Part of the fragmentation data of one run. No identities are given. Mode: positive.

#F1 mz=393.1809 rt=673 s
133.098  59
134.096  68
135.104  83
149.027  59
159.978  67
172.110  56
177.116  81
205.178  71
217.114  73
226.952  87
226.979  87
281.168  65
311.207  60
322.250  67
390.254  63
391.153  67
391.198  100

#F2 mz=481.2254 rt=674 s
156.983  14
205.047  12
218.923  18
226.967  16
265.957  13
276.167  16
278.107  16
279.240  18
281.145  14
293.173  14
308.120  17
312.080  17
410.253  15
419.220  16
441.295  100
442.303  39
443.296  23
443.347  14
443.435  19
459.297  12
472.225  13
479.268  24

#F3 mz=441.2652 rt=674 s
371.162  4
371.294  4
372.176  5
438.239  5
438.504  89
439.507  100

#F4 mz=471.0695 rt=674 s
116.056  14
128.141  15
172.116  51
174.115  10
184.893  12
184.931  10
197.972  9
200.956  11
201.035  9
205.141  9
226.957  12
270.987  13
286.031  14
329.173  19
423.368  10
427.283  10
468.182  10
468.466  10
469.203  11
469.287  19
469.331  100
469.389  16

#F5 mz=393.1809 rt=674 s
149.022  59
150.124  70
158.961  71
172.116  64
192.024  77
226.946  56
265.052  55
305.144  77
320.902  56
322.254  100
323.133  64
325.067  64
326.960  70
327.226  67
329.209  82
334.242  67
355.161  59
390.348  58
391.190  55
391.296  56

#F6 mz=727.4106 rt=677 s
88.061  21
151.137  24
202.087  24
228.961  23
232.106  21
299.199  21
307.156  24
438.251  22
451.256  21
507.812  30
529.258  26
610.487  21
642.474  21
658.187  25
658.559  21
681.434  23
684.559  21
685.435  100
686.443  38
686.642  21
687.440  23
724.503  23

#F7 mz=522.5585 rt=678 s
240.239  25
270.317  65
282.313  33
298.363  22
357.257  26
388.848  23
403.199  22
443.298  28
455.308  34
456.315  28
485.283  22
485.793  25
489.329  21
514.298  22
519.363  22
519.473  100
519.819  28
520.342  22
520.378  24
520.479  77
520.581  95
520.845  38

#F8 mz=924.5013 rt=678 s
158.967  5
226.951  17
243.941  6
494.565  37
495.568  12
522.597  5
537.227  100
538.229  66
539.238  13
540.225  5
553.229  5
555.232  6
582.219  6
613.242  41
614.245  30
615.237  12
645.268  42
646.272  27
647.279  9
658.543  5
921.590  6
922.012  14

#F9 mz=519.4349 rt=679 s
116.073  41
137.098  28
150.127  27
181.088  33
208.144  28
230.164  28
252.138  27
270.312  51
381.204  30
389.841  31
408.144  27
420.895  27
439.142  27
441.294  29
449.918  28
452.052  30
453.165  30
455.306  44
461.286  28
516.335  39
517.378  49
517.456  100

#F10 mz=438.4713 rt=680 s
134.015  35
186.216  45
199.093  27
234.779  39
242.291  55
268.214  32
282.963  36
301.203  43
315.150  42
325.656  39
340.356  36
355.245  38
359.291  43
371.168  100
386.322  34
393.216  33
432.688  37
436.234  36

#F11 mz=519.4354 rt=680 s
111.116  27
143.039  31
149.100  30
162.011  26
193.121  58
210.043  30
226.949  26
255.867  25
259.082  29
265.147  27
295.888  26
313.201  27
320.860  31
386.201  25
401.193  26
448.987  27
477.319  27
478.246  29
503.311  29
517.369  70
517.457  100
517.793  27

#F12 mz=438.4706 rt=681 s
121.846  60
149.017  64
166.079  58
185.887  50
212.271  64
214.254  71
242.281  50
260.032  76
283.966  56
325.113  67
343.124  57
345.309  50
371.164  100
372.163  60
373.120  51
395.319  61
419.218  60
425.211  56
435.322  58
436.222  51
436.274  76
436.460  71

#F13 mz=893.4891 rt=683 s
226.953  38
243.941  9
265.968  10
326.870  8
362.960  7
441.299  17
455.308  10
461.392  7
539.241  100
540.244  33
541.249  10
600.242  7
601.924  8
614.253  7
615.263  11
757.464  7
813.973  8
829.566  7
889.624  8
891.559  10
891.624  9
891.767  9

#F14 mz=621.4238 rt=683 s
146.098  46
172.117  50
173.098  50
216.922  44
226.950  50
235.125  50
276.228  65
304.176  44
306.190  46
345.102  47
349.243  46
350.221  45
361.181  44
407.279  58
477.345  46
478.531  44
521.597  45
547.403  61
548.390  50
617.497  46
618.469  100
619.409  84

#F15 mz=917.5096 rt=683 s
217.084  11
226.950  17
272.183  11
323.211  13
362.922  15
469.325  36
469.360  37
494.562  33
495.566  35
537.224  100
538.226  17
566.251  11
581.211  19
593.283  21
595.130  11
613.051  10
613.244  36
614.236  16
645.266  55
913.695  12
914.655  16
915.655  11

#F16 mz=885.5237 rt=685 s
159.971  12
226.955  12
265.179  10
438.495  11
441.297  100
442.302  26
443.304  14
456.317  12
469.333  28
470.329  12
473.104  12
494.570  23
533.256  13
591.255  12
606.282  21
607.294  19
608.291  11
609.265  28
797.676  11
816.594  15
881.695  15
883.746  14

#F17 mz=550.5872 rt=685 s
136.117  68
142.057  60
143.046  60
227.081  65
236.133  55
270.185  64
282.146  55
303.232  57
305.189  56
329.267  53
353.196  65
376.310  53
420.977  55
481.265  83
483.296  62
488.423  57
503.255  65
506.491  53
518.349  70
547.588  70
548.503  55
548.583  100

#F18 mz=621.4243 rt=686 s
139.037  79
211.060  100
216.921  48
225.073  53
226.959  95
291.194  61
309.171  45
309.204  45
319.243  52
335.254  91
336.260  51
365.225  48
407.277  90
426.260  65
477.352  75
507.369  57
508.381  56
547.398  62
603.462  74
618.439  84
619.396  77
619.488  90

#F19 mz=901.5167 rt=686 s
226.954  26
430.916  16
455.312  28
456.333  12
459.213  11
494.561  11
498.899  11
515.246  9
531.247  31
532.245  14
559.230  22
560.226  11
563.262  54
564.274  13
565.264  10
591.260  100
592.263  35
593.259  10
622.280  14
623.284  65
624.286  19
770.846  13

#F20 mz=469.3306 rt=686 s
116.056  12
117.058  10
129.990  11
172.112  33
173.119  10
226.949  10
255.224  9
286.036  8
301.274  8
335.173  9
399.214  9
399.289  10
413.248  8
427.261  9
427.294  9
466.281  10
466.348  15
466.530  14
467.374  18
467.519  9
467.552  15
469.327  100

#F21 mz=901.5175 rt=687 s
226.950  27
362.930  15
455.315  16
456.317  17
494.564  20
495.568  17
515.238  13
531.236  49
532.234  20
559.229  34
560.241  19
563.263  44
564.263  16
564.316  14
566.900  17
591.256  100
592.265  48
593.266  14
623.287  78
624.284  21
702.859  16
869.556  15

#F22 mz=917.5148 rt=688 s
217.107  13
226.950  27
228.961  11
361.249  13
452.947  10
467.269  11
483.269  11
494.566  23
495.564  17
503.233  12
537.227  100
538.234  19
553.272  14
565.243  11
579.258  47
580.256  16
613.238  40
639.282  32
640.308  13
645.263  72
846.544  11
915.503  11

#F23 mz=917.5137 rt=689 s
226.952  14
251.032  6
310.221  6
494.565  21
495.566  14
496.566  8
503.250  10
533.412  6
537.225  100
552.279  13
568.359  6
579.264  16
580.267  7
607.259  7
613.236  28
639.279  13
640.281  7
645.270  49
785.735  6
913.704  6
915.625  11
915.750  6

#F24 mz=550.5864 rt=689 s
114.128  37
127.037  33
164.106  31
186.090  34
254.276  33
255.303  33
268.298  49
298.340  54
312.376  29
325.163  33
370.308  29
425.199  30
465.524  47
479.371  37
481.262  48
484.415  37
489.327  29
492.550  33
503.236  40
547.387  50
547.585  100
548.576  35

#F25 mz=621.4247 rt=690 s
139.031  9
173.075  8
173.155  8
198.134  6
207.099  13
263.126  10
283.313  8
313.272  12
336.993  6
362.237  8
365.245  6
453.347  6
492.333  7
508.376  8
518.351  7
519.365  100
520.372  18
520.579  8
618.448  8
618.517  10
619.422  21
619.614  9

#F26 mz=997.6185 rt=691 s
158.968  43
217.083  46
226.950  100
309.272  45
330.129  43
335.230  39
344.274  39
363.248  41
379.914  89
388.845  55
430.926  42
455.232  39
457.191  46
494.555  39
520.378  43
570.933  44
621.476  54
685.464  75
866.825  41
952.704  42
993.610  60
995.490  61

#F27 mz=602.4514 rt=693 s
107.977  8
129.064  8
166.074  9
184.891  10
210.039  8
226.949  13
254.141  9
282.952  8
306.189  13
324.200  100
325.199  18
326.195  10
362.928  15
435.302  7
447.239  9
448.396  8
473.336  8
483.279  8
498.899  11
532.440  10
599.463  8
600.460  12

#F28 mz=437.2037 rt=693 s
172.118  77
174.110  65
184.885  63
218.920  66
223.054  62
233.101  72
242.988  62
251.052  86
284.984  63
294.093  69
296.326  58
301.171  65
304.078  82
306.212  58
315.161  68
357.144  68
371.169  100
373.121  62
418.417  68
434.219  63
435.314  66
435.362  69

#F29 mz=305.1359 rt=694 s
120.129  58
136.066  49
149.027  51
282.056  53
303.117  42
303.140  100
303.194  36

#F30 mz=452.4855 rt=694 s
171.060  78
191.038  68
228.264  72
254.290  72
275.169  94
365.113  70
387.206  72
407.389  74
409.254  59
419.264  100
434.339  67
449.356  70
450.310  70
450.374  67

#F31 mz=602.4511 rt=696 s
68.090  9
158.961  15
181.106  12
199.114  16
226.957  18
265.963  9
291.191  13
306.191  11
315.162  8
324.200  100
325.204  30
326.193  8
362.917  11
498.908  9
510.579  9
548.183  8
599.346  13
599.444  13
599.580  8
600.354  9
600.454  11
600.554  8

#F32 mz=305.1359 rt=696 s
123.115  54
129.990  75
165.209  57
172.092  58
231.080  58
236.088  55
238.992  65
244.772  100
258.109  62
301.130  55
302.132  68
303.116  74
303.150  62
303.198  68

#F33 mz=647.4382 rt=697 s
158.962  31
203.086  28
207.099  34
223.127  30
226.954  30
247.132  34
362.935  32
379.929  33
407.274  32
430.913  30
447.906  29
477.364  52
517.390  44
518.400  57
559.398  100
560.393  44
629.474  77
630.482  73
631.489  35
645.382  32
645.472  54
645.543  46

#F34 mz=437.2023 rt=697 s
150.124  63
158.963  67
173.108  55
200.987  77
219.135  48
242.932  53
267.133  48
285.945  55
286.315  49
298.140  92
301.167  53
303.187  77
320.859  52
362.128  53
369.204  59
371.163  100
371.221  68
393.227  55
397.967  63
435.192  53
435.230  93
435.472  55

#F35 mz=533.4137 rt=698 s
107.977  30
121.101  27
136.121  30
185.037  29
190.967  25
226.949  100
243.941  25
260.945  23
263.200  23
275.109  30
367.207  24
387.221  25
398.365  49
405.840  25
408.800  31
455.323  24
456.313  24
497.394  26
514.402  29
530.412  38
531.351  40
531.387  44

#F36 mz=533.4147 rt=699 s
144.981  43
148.110  40
150.129  39
158.966  42
179.122  42
191.099  61
226.951  89
232.154  42
233.979  40
253.105  43
277.798  42
283.119  53
452.156  42
455.317  42
463.012  41
466.813  42
494.349  44
524.786  48
530.459  53
531.327  42
531.403  100
531.470  59

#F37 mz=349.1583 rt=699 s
141.164  50
189.091  53
214.963  54
215.068  44
265.956  43
279.116  40
296.962  57
309.017  37
346.311  47
347.026  46
347.170  37
347.214  46
347.252  100
347.282  38

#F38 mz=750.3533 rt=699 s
171.012  7
191.074  6
209.106  6
292.236  7
321.307  6
389.859  6
390.225  6
391.106  6
427.252  8
429.278  7
447.900  8
634.310  8
685.433  6
693.342  11
709.379  100
710.382  58
711.380  47
712.383  31
712.551  10
747.490  7
747.836  7
748.587  6

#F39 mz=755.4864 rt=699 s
150.125  10
158.968  16
245.147  10
270.318  11
326.902  10
367.218  23
368.233  19
369.238  22
428.257  20
452.520  10
458.307  9
709.372  10
709.541  17
710.385  26
711.379  100
712.371  51
713.380  13
713.524  13
720.978  11
753.397  11
753.690  10
753.767  11

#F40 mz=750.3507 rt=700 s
226.948  6
369.250  4
441.311  6
494.556  4
693.349  5
696.280  4
709.378  100
710.383  43
711.380  51
712.382  19
713.391  6

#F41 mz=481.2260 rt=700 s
111.113  25
149.022  22
152.086  31
209.049  24
216.929  29
226.961  24
242.284  23
365.893  21
377.403  24
407.216  24
411.322  31
411.350  24
439.225  22
441.300  100
441.375  25
442.300  76
442.333  37
443.300  28
467.360  22
479.242  26
479.327  22
479.419  24

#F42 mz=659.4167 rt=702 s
126.048  7
140.084  7
176.108  7
209.091  26
226.960  10
253.083  43
253.127  7
299.085  100
300.093  15
315.231  16
354.266  8
362.933  8
479.274  33
480.273  13
522.390  7
548.209  8
573.447  10
589.492  9
657.364  9
657.464  9
657.513  17
657.547  16

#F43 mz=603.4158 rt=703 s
162.045  9
183.098  10
220.104  9
226.946  12
227.960  12
236.169  10
265.958  13
276.192  15
291.193  29
304.170  32
313.133  10
314.278  12
324.197  100
324.260  9
325.201  48
326.204  17
350.212  12
368.256  9
600.461  12
601.354  18
601.448  36
601.519  11

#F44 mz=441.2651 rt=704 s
123.122  25
131.010  34
180.107  27
207.063  26
221.122  24
258.051  27
273.061  24
283.173  28
309.203  25
315.115  31
353.278  24
369.219  22
371.164  42
373.217  28
399.243  23
428.295  24
438.241  46
438.503  42
439.237  45
439.287  39
439.472  40
439.508  100

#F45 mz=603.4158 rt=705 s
125.038  13
129.990  16
133.102  13
153.076  13
226.952  13
247.155  13
291.191  48
304.175  20
313.288  23
324.198  100
325.198  20
326.196  20
328.257  13
347.230  18
350.211  31
354.386  14
369.300  13
401.950  14
556.509  13
600.514  17
601.345  19
601.450  30

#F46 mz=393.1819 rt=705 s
149.027  90
158.991  73
219.150  70
226.951  93
253.137  80
254.941  62
281.168  72
318.217  80
325.279  58
351.153  65
374.229  88
390.274  52
391.210  100
391.280  67

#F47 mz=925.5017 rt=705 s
158.964  6
226.951  10
494.567  16
495.570  7
508.586  4
537.226  100
538.229  35
539.230  4
553.213  5
569.238  4
572.231  5
581.215  11
612.231  5
613.246  35
614.247  21
615.244  8
645.269  59
646.272  28
647.270  12
787.824  6
922.003  5
923.563  70

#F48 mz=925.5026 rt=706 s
226.951  11
403.292  7
430.913  4
494.565  17
495.566  7
537.227  95
538.230  43
539.232  10
540.238  6
569.246  5
581.215  6
582.220  4
613.243  40
614.245  18
615.252  8
645.271  98
646.272  33
647.274  10
923.565  100
923.686  5

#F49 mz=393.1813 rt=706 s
123.122  100
141.163  58
158.967  94
201.047  66
226.951  94
227.183  66
229.857  56
234.096  73
284.299  73
349.195  95
390.183  56
390.304  64
391.186  58
391.262  72

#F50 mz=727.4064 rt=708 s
115.023  20
138.052  20
158.967  43
178.091  23
226.949  39
228.155  22
249.268  24
252.153  22
267.274  21
320.869  23
325.060  22
337.933  20
371.163  22
426.324  33
456.873  21
533.504  22
539.348  21
572.361  27
663.404  23
685.432  100
686.436  27
691.374  21

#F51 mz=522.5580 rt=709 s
162.949  32
167.012  28
182.892  26
184.891  37
226.953  26
269.306  44
270.317  100
282.312  33
391.119  29
441.308  26
453.915  28
463.305  26
464.528  37
485.286  27
519.320  29
519.406  37
519.568  41
520.324  29
520.385  32
520.466  28
520.510  27
520.571  59

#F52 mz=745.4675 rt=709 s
226.954  9
251.162  13
252.167  5
362.923  4
470.923  4
496.348  4
517.348  31
518.351  15
709.379  100
710.381  14
741.711  4
742.570  5

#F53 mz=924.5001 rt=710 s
150.124  6
226.950  13
362.924  5
442.294  5
494.570  20
495.570  9
537.227  100
538.227  49
539.229  14
569.246  7
581.214  10
613.242  45
614.244  21
634.878  6
645.270  99
646.274  36
647.271  6
657.537  9
658.557  6
920.548  5
921.588  9
922.014  10

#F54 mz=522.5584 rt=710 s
109.101  18
185.091  20
217.146  20
240.264  22
254.288  37
270.317  100
271.328  23
287.158  23
322.865  20
367.993  24
385.191  21
436.245  18
455.316  21
456.318  21
458.253  21
461.483  19
479.317  22
485.801  24
492.278  21
519.475  23
520.470  23
520.573  59

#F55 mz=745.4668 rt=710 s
145.107  4
179.141  7
217.105  4
226.954  6
251.160  14
252.161  10
286.251  6
324.332  4
469.922  5
496.356  8
497.378  4
517.353  34
518.348  15
519.354  5
540.890  7
693.348  7
709.379  100
710.385  13
715.005  4
743.503  5

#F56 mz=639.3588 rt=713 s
128.071  52
146.061  50
150.123  49
155.101  48
165.055  48
185.074  50
255.175  48
283.260  54
287.690  55
312.304  68
362.918  86
390.181  49
409.245  56
455.377  49
501.696  52
503.114  52
569.312  75
607.226  50
631.412  52
636.299  55
636.528  69
637.509  100

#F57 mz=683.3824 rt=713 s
135.007  47
158.968  50
226.951  100
242.172  46
243.934  50
245.225  49
247.142  50
281.117  53
295.117  48
329.201  50
355.183  67
359.315  46
376.185  46
381.156  47
430.087  79
430.271  52
593.281  46
613.472  49
637.636  64
663.450  84
681.425  76
681.467  65

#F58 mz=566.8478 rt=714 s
128.071  12
158.963  52
226.952  93
226.997  10
227.961  22
243.944  11
254.287  13
282.312  15
294.936  25
294.981  18
306.170  10
341.215  13
362.928  100
363.931  29
430.914  94
480.968  13
495.390  11
510.569  12
511.553  20
563.311  13
563.467  31
564.298  11

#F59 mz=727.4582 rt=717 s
119.085  36
150.125  12
217.100  11
226.950  14
350.950  8
413.321  10
547.398  10
555.438  16
594.385  10
641.469  100
642.468  24
643.472  12
681.468  54
682.463  20
685.434  35
686.426  12
723.514  8
724.531  10
725.028  8
725.456  9
725.516  19
725.589  10

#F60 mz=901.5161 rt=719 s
158.963  16
226.952  94
309.278  21
494.562  59
531.240  30
532.241  19
539.238  34
559.241  22
563.264  29
564.264  28
591.259  100
591.518  16
592.259  30
593.276  23
622.281  23
623.286  91
624.281  33
634.881  26
899.575  19
899.631  24
899.701  17
899.777  20

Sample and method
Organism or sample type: Cyanobacteria
MS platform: maXis
Preparation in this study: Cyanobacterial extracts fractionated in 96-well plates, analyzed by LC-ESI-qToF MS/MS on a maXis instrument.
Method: LC-ESI-qToF MS/MS, maXis
Title: Cyanobacteria
MassIVE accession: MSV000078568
